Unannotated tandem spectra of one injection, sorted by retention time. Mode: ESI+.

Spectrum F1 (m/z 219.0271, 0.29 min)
VERY STRONG [> 50 %]: m/z 128.0934 201.1231
STRONG [20–50 %]: m/z 72.0823 127.0865 128.0742 130.0478 158.0817 172.0992
MEDIUM [5–20 %]: m/z 98.0615

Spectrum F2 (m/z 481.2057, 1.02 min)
VERY STRONG [> 50 %]: m/z 277.1293 319.1518
STRONG [20–50 %]: m/z 320.1549
MEDIUM [5–20 %]: m/z 259.1212 278.1299 302.1234 481.2115
WEAK [≤ 5 %]: m/z 260.1121

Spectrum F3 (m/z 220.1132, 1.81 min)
VERY STRONG [> 50 %]: m/z 147.0451
MEDIUM [5–20 %]: m/z 119.0505 131.1272 148.0472 157.1108

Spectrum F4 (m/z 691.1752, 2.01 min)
VERY STRONG [> 50 %]: m/z 349.0903 365.0584 365.0780
MEDIUM [5–20 %]: m/z 147.0446 350.0924 366.0623 366.0853 383.0644

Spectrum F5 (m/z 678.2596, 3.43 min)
VERY STRONG [> 50 %]: m/z 412.1972 430.2079
STRONG [20–50 %]: m/z 242.0670 260.0777 431.2128
MEDIUM [5–20 %]: m/z 261.0834 348.1798 366.1949 384.2013 394.1861 413.2005 678.2610
WEAK [≤ 5 %]: m/z 315.0447

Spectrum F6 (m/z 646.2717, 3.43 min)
VERY STRONG [> 50 %]: m/z 646.2686
STRONG [20–50 %]: m/z 228.0856 380.2079 398.2180
MEDIUM [5–20 %]: m/z 229.0891 250.0734 352.2116 381.2118 399.2151 602.2867 603.2829
WEAK [≤ 5 %]: m/z 308.1584 384.2106 644.0085

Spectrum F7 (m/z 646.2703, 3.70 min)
VERY STRONG [> 50 %]: m/z 228.0875 646.2715
MEDIUM [5–20 %]: m/z 154.0513 210.0761 229.0909 352.2156 380.2071 398.2164 602.2854
WEAK [≤ 5 %]: m/z 603.2839

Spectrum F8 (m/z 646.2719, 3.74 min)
VERY STRONG [> 50 %]: m/z 228.0886 646.2705
MEDIUM [5–20 %]: m/z 154.0489 207.0667 210.0762 229.0910 277.1692 352.2173 380.2089 382.2249 400.2326 602.2880 603.2920
WEAK [≤ 5 %]: m/z 398.2220 401.2356 584.2725 644.0083

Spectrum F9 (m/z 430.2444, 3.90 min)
VERY STRONG [> 50 %]: m/z 216.1236
STRONG [20–50 %]: m/z 159.0652
MEDIUM [5–20 %]: m/z 115.0372 123.1173 217.1275 242.1420 303.0490 430.2427
WEAK [≤ 5 %]: m/z 99.0448 102.0928 165.0940 176.0878

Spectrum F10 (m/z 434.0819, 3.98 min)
VERY STRONG [> 50 %]: m/z 287.0548
STRONG [20–50 %]: m/z 237.0277 273.0780 303.0492
MEDIUM [5–20 %]: m/z 147.0450 153.0172 219.0142 225.0060 274.0834 288.0576 361.0286

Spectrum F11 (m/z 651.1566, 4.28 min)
VERY STRONG [> 50 %]: m/z 271.0602
MEDIUM [5–20 %]: m/z 175.0416 207.0670 272.0652 371.1379 389.1494 390.1548 431.1555
WEAK [≤ 5 %]: m/z 457.1396

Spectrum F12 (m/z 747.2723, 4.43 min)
VERY STRONG [> 50 %]: m/z 703.2803 747.2689
STRONG [20–50 %]: m/z 704.2812
MEDIUM [5–20 %]: m/z 135.1162 551.1617 595.1511 661.2715 705.2877
WEAK [≤ 5 %]: m/z 541.2276 662.2714

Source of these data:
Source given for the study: food metagenome
Instrument: maXis
Method: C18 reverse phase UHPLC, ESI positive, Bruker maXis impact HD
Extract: ethanol-water (19:1)
Material: Pepper_hot_chili_raw
Setting: solid material, frozen
Food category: food_source_plant
Study: GFOP - Food - Beverage - Data set 1
